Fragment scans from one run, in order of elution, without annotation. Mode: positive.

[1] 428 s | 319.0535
(213.9845,11) / (231.9950,100) / (237.0011,6) / (250.0056,100) / (255.0109,65) / (273.0215,32) / (278.0271,28) / (296.0378,6) / (301.6924,3) / (319.0536,5)

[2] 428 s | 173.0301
(109.1015,8) / (122.0194,35) / (130.9665,5) / (132.0037,17) / (145.0353,9) / (148.9771,14) / (149.9404,5) / (149.9780,8) / (150.0142,100) / (173.0302,32)

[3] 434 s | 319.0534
(213.9841,12) / (225.0544,59) / (231.9949,100) / (250.0054,80) / (255.0108,56) / (273.0212,26) / (278.0268,25) / (287.1019,4) / (296.0377,8) / (319.0539,4)

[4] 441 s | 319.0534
(213.9843,10) / (231.9950,100) / (237.0003,5) / (250.0056,83) / (255.0110,63) / (268.0170,4) / (273.0211,29) / (278.0269,25) / (296.0369,6)

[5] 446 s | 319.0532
(195.9748,3) / (213.9851,8) / (221.1117,15) / (231.9950,100) / (250.0054,70) / (255.0109,61) / (273.0215,29) / (278.0269,27) / (296.0378,6)

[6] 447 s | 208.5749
(57.0706,89) / (137.0144,18) / (146.0197,13) / (156.0402,12) / (160.0304,6) / (165.0457,100) / (174.0510,69) / (188.0617,59) / (195.9742,3) / (197.0668,15)

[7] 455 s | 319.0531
(213.0908,5) / (213.9847,10) / (231.9949,100) / (237.0002,5) / (250.0054,80) / (255.0109,73) / (268.0174,4) / (273.0213,33) / (278.0268,31) / (296.0377,7)

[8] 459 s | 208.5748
(57.0706,100) / (137.0144,16) / (146.0196,15) / (147.0356,3) / (156.0403,12) / (160.0300,6) / (165.0457,100) / (174.0509,70) / (188.0616,61) / (197.0670,15)

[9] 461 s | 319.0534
(213.9845,7) / (231.9949,100) / (237.0010,6) / (250.0055,70) / (255.0108,64) / (273.0215,26) / (278.0266,26) / (296.0374,7) / (301.6923,3)

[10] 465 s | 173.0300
(99.0035,6) / (122.0193,38) / (130.9665,4) / (132.0035,18) / (145.0351,11) / (148.9769,11) / (149.9401,4) / (149.9779,7) / (150.0140,100) / (173.0300,37)

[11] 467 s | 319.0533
(213.9845,9) / (216.8738,33) / (231.9949,100) / (237.0007,6) / (250.0054,75) / (255.0107,69) / (273.0213,24) / (278.0266,23) / (296.0377,9) / (301.6961,5)

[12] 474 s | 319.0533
(213.0905,4) / (213.9846,7) / (231.9949,100) / (250.0054,75) / (255.0108,62) / (273.0213,27) / (278.0268,28) / (296.0374,8) / (301.6864,4) / (301.7034,4)

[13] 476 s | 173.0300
(99.0037,5) / (122.0193,37) / (130.9664,4) / (132.0036,19) / (145.0351,11) / (148.9770,10) / (149.9403,4) / (149.9779,8) / (150.0141,100) / (173.0301,41)

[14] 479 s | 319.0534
(213.9845,6) / (217.7538,29) / (231.9948,100) / (237.0002,4) / (250.0055,77) / (255.0108,59) / (273.0215,27) / (278.0269,27) / (296.0378,7) / (301.6969,6)

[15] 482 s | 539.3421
(85.0608,52) / (147.0370,47) / (159.8115,48) / (295.1914,66) / (301.6897,99) / (327.2534,100) / (334.9995,56) / (347.9756,49) / (355.4409,52) / (526.9305,54)

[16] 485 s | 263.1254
(60.9039,2) / (88.0117,2) / (98.9417,2) / (99.0441,2) / (153.1798,2) / (189.0904,2) / (193.0492,5) / (245.1756,2) / (260.8883,2) / (263.1254,100)

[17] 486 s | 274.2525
(61.0628,2) / (88.0763,2) / (106.0866,2) / (147.8962,2) / (163.8636,2) / (218.1274,3) / (218.1381,21) / (225.1484,2) / (256.2638,3) / (274.2531,100)

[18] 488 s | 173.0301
(99.0035,5) / (122.0194,36) / (130.9665,4) / (131.0856,3) / (132.0036,18) / (145.0351,10) / (148.9770,11) / (149.9777,5) / (150.0141,100) / (173.0301,40)

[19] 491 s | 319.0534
(213.9849,6) / (216.8048,46) / (231.9950,100) / (237.0004,6) / (250.0056,90) / (255.0108,68) / (273.0217,30) / (278.0268,33) / (296.0381,8) / (301.6911,8)

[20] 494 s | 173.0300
(99.0037,6) / (122.0194,38) / (130.9665,4) / (132.0036,17) / (145.0351,13) / (148.9770,8) / (149.9780,6) / (150.0141,100) / (173.0301,40)

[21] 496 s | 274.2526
(64.0382,1) / (87.0229,1) / (106.0867,2) / (139.8749,1) / (172.0669,1) / (256.2635,3) / (274.2530,100)

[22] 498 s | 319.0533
(213.9849,6) / (231.9949,100) / (237.0006,6) / (250.0056,85) / (255.0109,62) / (273.0211,29) / (278.0268,33) / (296.0375,6) / (301.6872,11) / (319.0535,6)

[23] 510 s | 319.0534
(213.9852,6) / (220.9308,8) / (220.9489,14) / (220.9607,8) / (231.9950,100) / (250.0055,79) / (255.0109,69) / (273.0213,31) / (278.0269,41) / (296.0381,7)

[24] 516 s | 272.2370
(90.9491,1) / (124.0522,1) / (136.1200,1) / (140.9343,1) / (160.0452,4) / (216.1080,4) / (249.1257,1) / (254.2480,3) / (272.2371,100)

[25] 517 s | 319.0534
(89.0602,9) / (213.9848,10) / (231.9950,100) / (237.0001,4) / (250.0054,74) / (255.0108,77) / (273.0216,34) / (278.0266,43) / (296.0371,7) / (301.6976,12)

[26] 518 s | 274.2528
(88.0762,2) / (105.0704,2) / (119.0861,3) / (120.0894,3) / (130.1011,2) / (133.1011,2) / (162.0993,2) / (246.1940,2) / (256.1694,2) / (274.2531,100)

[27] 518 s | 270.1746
(68.0729,2) / (114.1336,2) / (125.0952,2) / (145.9754,3) / (158.0494,33) / (186.1491,3) / (214.1120,40) / (216.0594,33) / (216.0727,20) / (270.1744,100)

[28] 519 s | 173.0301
(99.0038,4) / (122.0194,32) / (132.0036,17) / (145.0352,15) / (148.9769,5) / (150.0141,100) / (173.0301,45)

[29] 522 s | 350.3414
(72.0815,21) / (86.0970,48) / (196.2062,5) / (210.2215,8) / (220.9215,3) / (220.9423,7) / (220.9544,5) / (314.2470,8) / (332.2228,5) / (350.3415,100)

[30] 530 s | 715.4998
(137.0458,100) / (220.9112,7) / (220.9335,8) / (220.9460,11) / (387.2387,16) / (405.2491,11) / (415.2693,17) / (419.2644,5) / (447.2953,11) / (715.4990,52)

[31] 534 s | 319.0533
(213.9848,11) / (220.9505,18) / (220.9624,11) / (231.9951,100) / (250.0054,88) / (255.0108,88) / (273.0214,36) / (278.0268,46) / (296.0381,10) / (319.0549,9)

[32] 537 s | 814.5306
(216.9233,100) / (301.6982,16) / (304.1902,56) / (313.2743,22) / (322.2000,35) / (378.2269,13) / (396.2385,23) / (634.4653,34) / (652.4780,93) / (814.5300,47)

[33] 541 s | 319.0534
(213.9845,12) / (220.9142,12) / (220.9355,15) / (220.9478,18) / (231.9950,100) / (237.0006,8) / (250.0055,73) / (255.0110,57) / (273.0218,35) / (278.0266,42)

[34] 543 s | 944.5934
(85.0289,4) / (91.0395,4) / (290.2108,20) / (308.2215,11) / (313.2736,18) / (364.2477,5) / (382.2584,11) / (620.4876,100) / (782.5402,44) / (944.5925,49)

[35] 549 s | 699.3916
(91.9628,4) / (201.1210,4) / (220.8995,5) / (220.9198,11) / (220.9380,18) / (220.9498,14) / (429.1724,13) / (511.2873,25) / (681.3829,10) / (699.3924,100)

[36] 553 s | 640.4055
(119.1263,6) / (216.2000,14) / (216.2126,100) / (240.1230,6) / (301.6822,7) / (301.7013,14) / (313.2735,17) / (408.2996,6) / (478.3526,19) / (559.7028,6)

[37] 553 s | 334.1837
(165.0545,100) / (166.0578,94) / (334.1838,23)

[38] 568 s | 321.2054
(67.0549,11) / (107.0857,12) / (109.1014,13) / (125.0961,12) / (163.0754,33) / (191.1063,10) / (205.1224,54) / (220.9453,11) / (289.1796,100) / (321.2037,80)

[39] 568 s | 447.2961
(125.0963,3) / (137.0458,100) / (415.2698,35) / (447.2973,44)

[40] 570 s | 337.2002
(81.0705,33) / (95.0859,20) / (109.0652,44) / (177.0909,17) / (179.1066,17) / (220.8366,24) / (259.1692,40) / (287.1639,95) / (305.1744,100) / (337.1986,100)

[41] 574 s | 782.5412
(57.0706,6) / (216.1375,68) / (290.2109,39) / (301.6895,13) / (308.2210,15) / (313.2739,19) / (364.2480,8) / (382.2582,16) / (620.4877,100) / (782.5410,33)

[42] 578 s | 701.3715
(216.0538,30) / (216.0669,100) / (266.7696,7) / (301.6906,16) / (321.0985,7) / (429.1738,8) / (513.3021,17) / (521.3450,11) / (539.3181,10) / (701.3617,23)

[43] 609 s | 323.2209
(81.0704,7) / (95.0859,7) / (139.0751,14) / (167.0703,9) / (207.1381,7) / (245.1902,15) / (273.1846,20) / (291.1953,33) / (305.2115,6) / (323.2197,100)

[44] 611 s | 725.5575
(121.1013,4) / (137.0457,100) / (301.6926,3) / (415.3060,26) / (447.2949,6) / (725.5570,40)

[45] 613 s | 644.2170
(57.0342,4) / (99.0809,7) / (251.0466,100) / (263.0467,8) / (291.0777,95) / (301.6871,3) / (349.1198,30) / (599.1573,4)

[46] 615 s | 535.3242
(73.0290,2) / (95.0857,3) / (105.0702,4) / (109.1014,2) / (133.1016,2) / (291.1933,5) / (301.6991,4) / (314.1271,2) / (347.2198,2) / (535.3237,100)

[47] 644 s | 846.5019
(290.2112,35) / (308.2218,15) / (311.2576,3) / (313.2736,13) / (364.2482,4) / (382.2584,21) / (590.2613,4) / (620.4880,100)

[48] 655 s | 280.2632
(67.0550,22) / (69.0705,23) / (81.0705,46) / (83.0860,31) / (95.0859,60) / (97.0654,21) / (109.1014,32) / (245.2262,54) / (263.2368,74) / (280.2622,100)

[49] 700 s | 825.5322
(208.1670,6) / (301.6843,19) / (301.7048,10) / (310.2775,7) / (351.2140,37) / (497.3085,29) / (569.2907,12) / (675.0777,7) / (718.2109,9) / (825.5332,100)

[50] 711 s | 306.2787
(57.0705,1) / (71.0859,1) / (85.1015,1) / (110.0603,24) / (124.0758,11) / (125.1072,1) / (301.6852,1) / (306.2775,100)

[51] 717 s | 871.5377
(102.9016,9) / (285.9408,10) / (301.6925,45) / (313.2730,19) / (375.1963,9) / (380.1410,11) / (397.2190,18) / (497.3085,36) / (546.5712,12) / (871.5363,100)

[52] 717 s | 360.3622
(151.8212,1) / (216.9071,1) / (301.6910,3) / (314.2839,19) / (314.3044,1) / (342.2431,1) / (342.2787,19) / (342.3138,1) / (360.3620,100)

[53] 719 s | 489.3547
(195.0991,100) / (214.8179,47) / (301.6866,5) / (489.3551,67)

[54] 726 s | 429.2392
(173.0672,3) / (214.7809,100) / (224.7975,3) / (224.8107,3) / (301.6840,5) / (301.7038,7) / (344.1569,3) / (374.9645,4) / (429.2402,19)

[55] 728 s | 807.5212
(301.6846,16) / (301.7062,10) / (313.2729,5) / (333.2039,24) / (421.7744,5) / (497.3074,25) / (547.5096,6) / (551.2814,8) / (717.3347,15) / (807.5226,100)

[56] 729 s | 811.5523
(91.0396,7) / (215.8053,100) / (215.8180,14) / (301.6834,7) / (301.7031,13) / (313.2733,7) / (337.2350,8) / (497.3087,34) / (555.3130,15) / (811.5544,78)

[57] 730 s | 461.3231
(205.0834,48) / (220.9455,3) / (220.9606,13) / (220.9772,4) / (220.9879,6) / (220.9982,6) / (301.6996,4) / (412.6983,3) / (420.3152,3) / (461.3236,100)

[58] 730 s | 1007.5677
(215.1089,84) / (301.6927,15) / (405.1358,7) / (497.3077,19) / (659.3603,43) / (715.3502,6) / (845.4838,14) / (857.4862,15) / (971.5891,74) / (1007.5604,100)

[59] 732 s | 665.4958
(73.9423,3) / (73.9449,1) / (301.6796,1) / (301.7006,3) / (313.2743,3) / (313.6743,1) / (353.2295,13) / (375.0042,1) / (409.2557,4) / (665.4963,100)

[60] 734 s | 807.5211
(123.1167,6) / (220.7504,23) / (278.2190,6) / (313.2742,24) / (314.2770,14) / (333.2033,28) / (497.3077,34) / (551.2804,8) / (610.4744,14) / (807.5221,100)

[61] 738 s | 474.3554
(179.0312,21) / (196.0580,100) / (220.9559,19) / (220.9727,6) / (220.9839,14) / (220.9943,10) / (348.1804,4) / (359.2232,5) / (392.9875,4) / (474.3528,73)

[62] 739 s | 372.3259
(207.2541,1) / (301.6963,5) / (326.1204,1) / (372.3259,100)

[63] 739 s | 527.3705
(74.1002,5) / (89.0602,5) / (182.1337,5) / (271.1302,99) / (294.9776,6) / (301.6944,33) / (340.2934,14) / (403.7652,6) / (522.4711,5) / (527.3671,100)

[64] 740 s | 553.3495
(220.9658,10) / (220.9811,38) / (220.9948,11) / (221.0053,17) / (221.0149,11) / (301.6925,12) / (313.1808,12) / (493.0031,7) / (517.3477,12) / (553.3464,100)

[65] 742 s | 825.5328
(301.6842,22) / (301.7050,11) / (313.2742,14) / (351.2144,22) / (368.2324,6) / (497.3094,38) / (547.6400,9) / (569.2930,14) / (717.2240,16) / (825.5317,100)

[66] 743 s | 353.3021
(107.1469,2) / (220.9417,4) / (220.9582,7) / (220.9713,4) / (220.9820,4) / (220.9918,3) / (233.1539,2) / (265.8625,2) / (312.3260,26) / (353.3026,100)

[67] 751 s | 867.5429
(63.0020,6) / (301.6862,20) / (301.7073,10) / (411.1967,9) / (472.0318,6) / (611.3009,15) / (665.4240,43) / (809.5339,16) / (828.1119,6) / (867.5427,100)

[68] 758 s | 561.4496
(73.0155,1) / (79.0816,1) / (87.9431,1) / (104.0279,1) / (142.8156,1) / (164.8852,1) / (301.6977,3) / (305.2082,32) / (422.6637,1) / (561.4490,100)

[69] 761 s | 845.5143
(301.7040,8) / (313.2737,12) / (335.2190,16) / (497.3085,88) / (553.2983,16) / (669.4183,10) / (683.4332,30) / (695.4349,25) / (809.5377,98) / (845.5131,100)

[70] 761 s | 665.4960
(73.9423,3) / (157.1565,1) / (179.0129,1) / (301.6898,6) / (353.2296,15) / (409.2549,7) / (560.4416,2) / (590.7906,2) / (629.4786,2) / (665.4967,100)

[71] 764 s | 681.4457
(220.9395,13) / (220.9589,10) / (220.9715,15) / (220.9822,7) / (301.6952,8) / (519.3652,11) / (531.3651,18) / (627.4590,12) / (645.4702,100) / (681.4426,64)

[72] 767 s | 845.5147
(85.0289,13) / (301.7005,31) / (335.2212,14) / (497.3090,100) / (553.2972,19) / (683.4361,19) / (695.4318,21) / (758.6783,12) / (809.5382,86) / (845.5114,90)

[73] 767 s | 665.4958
(73.9425,3) / (220.9299,7) / (220.9495,8) / (220.9554,3) / (220.9647,10) / (220.9761,8) / (353.2303,19) / (409.2571,9) / (629.4763,5) / (665.4979,100)

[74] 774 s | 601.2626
(74.0488,2) / (96.0851,1) / (198.9654,2) / (270.9857,7) / (288.9961,4) / (297.7546,2) / (301.6926,5) / (308.1955,2) / (345.0230,6) / (601.2625,100)

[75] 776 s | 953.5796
(301.6798,6) / (301.7010,16) / (497.3098,12) / (535.2880,6) / (548.2009,5) / (659.3592,21) / (697.3398,7) / (716.9526,7) / (791.5287,7) / (953.5783,100)

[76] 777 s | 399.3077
(63.9030,1) / (78.9859,1) / (87.9343,1) / (136.9611,1) / (215.0824,23) / (215.0956,14) / (301.6842,2) / (301.7054,4) / (374.9063,2) / (399.3076,100)

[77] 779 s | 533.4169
(220.9590,11) / (220.9756,5) / (220.9869,6) / (220.9970,5) / (249.1460,83) / (301.6944,3) / (533.4189,100)

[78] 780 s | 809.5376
(117.8760,7) / (185.1580,7) / (301.6869,39) / (335.2187,17) / (497.3082,40) / (547.9330,7) / (553.2972,16) / (717.0518,11) / (717.1258,21) / (809.5387,100)

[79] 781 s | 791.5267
(83.0862,5) / (301.6986,18) / (313.2731,4) / (317.2073,4) / (495.2923,15) / (497.3080,16) / (509.2732,23) / (523.3238,17) / (626.1534,4) / (791.5259,100)

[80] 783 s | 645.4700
(158.9143,2) / (178.0834,2) / (301.6980,16) / (313.2746,2) / (333.2036,13) / (335.2187,2) / (374.8841,2) / (389.2290,2) / (623.9513,2) / (645.4701,100)

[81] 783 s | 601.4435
(100.1125,2) / (270.9860,2) / (291.1935,5) / (301.6795,2) / (301.7002,10) / (317.1714,2) / (347.2192,4) / (548.3002,2) / (579.4358,2) / (601.4449,100)

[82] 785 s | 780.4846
(220.9352,10) / (220.9516,5) / (220.9606,4) / (220.9694,18) / (220.9808,10) / (371.4190,4) / (700.9220,4) / (712.4968,100)

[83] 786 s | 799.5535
(99.8967,7) / (169.9104,8) / (301.6950,24) / (313.2731,12) / (325.2345,12) / (459.6772,7) / (497.3074,45) / (543.3145,31) / (714.5051,8) / (799.5538,100)

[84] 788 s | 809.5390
(301.6964,30) / (335.2192,29) / (407.0837,10) / (454.5225,10) / (497.3091,31) / (502.2662,10) / (553.2965,14) / (573.4674,10) / (576.4819,12) / (809.5382,100)

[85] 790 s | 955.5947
(220.9605,9) / (220.9808,11) / (220.9930,12) / (301.6966,5) / (405.1362,6) / (497.3109,5) / (659.3608,14) / (699.3549,7) / (793.5429,4) / (955.5941,100)

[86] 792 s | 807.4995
(301.6947,36) / (333.2036,9) / (397.2047,4) / (497.3092,10) / (548.0035,9) / (559.6606,4) / (617.6993,5) / (666.7466,5) / (716.9990,16) / (807.5029,100)

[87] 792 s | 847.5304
(215.0747,100) / (215.0880,55) / (301.6891,19) / (474.8322,7) / (497.3080,54) / (511.6968,7) / (555.3138,18) / (683.4333,22) / (811.5541,78) / (847.5301,58)

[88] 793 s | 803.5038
(102.9593,8) / (123.9686,8) / (301.6886,38) / (313.2732,10) / (413.2652,23) / (497.3098,67) / (511.2875,32) / (546.7601,9) / (767.5276,100) / (803.5048,42)

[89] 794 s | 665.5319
(73.9466,3) / (220.9569,9) / (220.9747,8) / (220.9872,11) / (220.9975,5) / (301.6892,4) / (313.2740,3) / (353.1926,4) / (353.2671,4) / (665.5349,100)

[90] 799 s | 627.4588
(135.0536,2) / (273.0293,4) / (283.7466,2) / (301.6866,7) / (301.7074,4) / (313.2751,2) / (347.2175,2) / (538.0333,2) / (546.2875,3) / (627.4592,100)

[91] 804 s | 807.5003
(131.1725,4) / (160.0069,4) / (206.0851,4) / (268.2736,4) / (301.6934,32) / (313.2728,5) / (506.7658,6) / (547.7430,8) / (717.0385,16) / (807.5011,100)

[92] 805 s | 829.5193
(214.8253,54) / (214.8384,89) / (301.6830,11) / (301.7033,12) / (313.2733,11) / (497.3081,67) / (537.3031,28) / (603.4587,14) / (793.5433,100) / (829.5202,48)

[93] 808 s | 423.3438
(65.9202,1) / (70.0631,1) / (301.6961,4) / (366.0638,1) / (388.2817,1) / (423.3439,100)

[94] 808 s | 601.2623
(192.9504,1) / (198.9644,2) / (270.9862,7) / (288.9962,6) / (301.6952,5) / (345.0230,6) / (375.2789,1) / (435.0021,1) / (546.1414,1) / (601.2622,100)

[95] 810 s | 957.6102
(214.9785,38) / (214.9913,6) / (301.6954,7) / (347.0959,3) / (497.3092,7) / (539.3199,6) / (659.3613,20) / (701.3663,10) / (795.5594,5) / (957.6100,100)

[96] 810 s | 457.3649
(123.9666,4) / (195.0992,82) / (215.0130,100) / (224.2340,4) / (279.7130,4) / (283.2632,13) / (301.6949,14) / (399.1934,4) / (411.7622,4) / (452.5006,4)

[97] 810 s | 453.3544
(69.0893,3) / (133.0854,4) / (220.9665,4) / (220.9872,14) / (220.9992,11) / (251.9877,3) / (278.2823,3) / (294.0760,3) / (301.6890,4) / (453.3549,100)

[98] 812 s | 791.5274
(85.0290,5) / (301.6853,17) / (301.7064,9) / (313.2728,8) / (317.2091,19) / (359.3884,5) / (497.3086,58) / (535.2899,11) / (546.7028,6) / (791.5266,100)

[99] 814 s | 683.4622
(220.9740,17) / (220.9862,28) / (301.6972,9) / (335.2202,12) / (507.3648,24) / (521.3814,29) / (533.3824,7) / (547.3968,10) / (647.4861,100) / (683.4614,59)

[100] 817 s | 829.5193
(291.1935,8) / (301.6917,34) / (313.2738,8) / (497.3079,59) / (537.3035,23) / (603.4601,36) / (717.9847,9) / (718.0493,15) / (793.5428,100) / (829.5170,52)

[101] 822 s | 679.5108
(301.6795,15) / (301.7009,40) / (349.2068,6) / (367.2458,9) / (374.9164,8) / (517.8481,7) / (560.0530,7) / (643.4500,6) / (664.1229,6) / (679.5140,100)

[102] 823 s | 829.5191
(291.1936,12) / (301.6895,7) / (313.2728,8) / (319.2241,7) / (497.3083,79) / (537.3032,21) / (603.4590,37) / (608.3611,6) / (793.5438,100) / (829.5237,46)

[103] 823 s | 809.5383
(57.9999,7) / (95.0214,7) / (301.6960,27) / (380.8385,7) / (497.3112,35) / (504.5362,7) / (553.2979,19) / (605.0204,7) / (621.4308,9) / (809.5359,100)

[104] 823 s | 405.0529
(110.8579,3) / (220.9370,4) / (220.9546,12) / (220.9710,7) / (220.9822,10) / (220.9921,5) / (301.6886,5) / (328.0137,28) / (344.9368,3) / (405.0526,100)

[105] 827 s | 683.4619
(71.9414,3) / (301.6990,10) / (335.2184,9) / (391.2462,3) / (507.3668,5) / (521.3818,17) / (533.3805,20) / (629.4758,6) / (647.4857,100) / (683.4623,68)

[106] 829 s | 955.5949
(220.9492,10) / (220.9690,6) / (220.9809,11) / (220.9915,5) / (301.6945,5) / (405.1375,5) / (659.3595,17) / (699.3561,8) / (793.5410,6) / (955.5948,100)

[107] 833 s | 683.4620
(301.6893,23) / (313.2735,9) / (335.2189,43) / (391.2451,13) / (521.3846,20) / (533.3790,20) / (629.4772,8) / (647.4856,100) / (671.8386,5) / (683.4606,86)

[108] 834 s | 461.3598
(63.9505,5) / (75.0879,5) / (92.1048,5) / (119.0859,12) / (121.1517,6) / (191.9563,5) / (301.6894,15) / (360.2416,5) / (398.3544,6) / (461.3602,100)

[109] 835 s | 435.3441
(59.9396,4) / (185.1485,4) / (210.8614,4) / (220.9624,11) / (220.9868,11) / (220.9989,18) / (221.0103,7) / (245.2453,4) / (301.6924,7) / (435.3445,100)

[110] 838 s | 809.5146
(219.9850,29) / (219.9986,22) / (246.1294,7) / (301.6956,9) / (377.1166,6) / (497.3090,10) / (564.7648,6) / (621.4369,7) / (693.4581,6) / (809.5149,100)

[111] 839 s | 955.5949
(220.9618,9) / (220.9780,17) / (220.9893,11) / (301.6837,5) / (657.3423,8) / (657.5049,25) / (659.3646,21) / (699.3539,6) / (793.5431,7) / (955.5936,100)

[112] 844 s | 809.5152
(124.0609,4) / (290.1540,4) / (301.6930,21) / (314.1868,4) / (356.9975,4) / (400.1338,4) / (422.7684,4) / (497.3104,4) / (546.7676,5) / (809.5163,100)

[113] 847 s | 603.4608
(67.0496,3) / (153.0389,2) / (291.1932,5) / (301.6853,12) / (301.7067,6) / (347.2193,4) / (377.2661,7) / (559.9581,2) / (569.0820,2) / (603.4595,100)

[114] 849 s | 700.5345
(83.0862,9) / (220.9881,10) / (220.9996,20) / (221.0105,7) / (226.2162,27) / (266.2846,16) / (284.2949,14) / (474.4652,8) / (492.4775,100) / (510.4878,57)

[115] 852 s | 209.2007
(84.9602,100) / (85.9635,15) / (102.9706,14) / (125.9863,22) / (126.9897,12) / (143.9968,28) / (145.0000,15) / (167.0127,10) / (168.0162,9) / (209.2010,25)

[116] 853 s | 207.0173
(115.9643,100) / (116.9721,3) / (133.9747,41) / (156.9906,48) / (165.9908,15) / (184.0015,24) / (207.0175,26)

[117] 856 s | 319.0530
(213.9842,9) / (231.9949,100) / (237.0002,5) / (250.0055,83) / (255.0108,71) / (273.0215,31) / (278.0269,36) / (296.0372,8) / (301.7029,4) / (319.0535,4)

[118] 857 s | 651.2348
(145.1747,14) / (187.9756,13) / (301.7006,37) / (313.2733,78) / (329.1779,22) / (341.2688,56) / (346.2376,14) / (371.9802,100) / (484.2151,14) / (610.2117,24)

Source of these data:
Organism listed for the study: Synechococcus and Environmental
Mass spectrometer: Q-Exactive HF
Study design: An interlaboratory comparison of dissolved organic matter (DOM) samples analysed by LC-MS/MS in one lab. Samples include environmental and Synechococcus-derived DOM extracts, with dilution or mixing series, plus blanks and a QC mix.
Preparation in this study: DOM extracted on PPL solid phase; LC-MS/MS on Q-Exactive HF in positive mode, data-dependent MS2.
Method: Q-Exactive HF, positive mode, MS2
Data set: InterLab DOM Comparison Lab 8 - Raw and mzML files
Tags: InterLab DOM Samples
Repository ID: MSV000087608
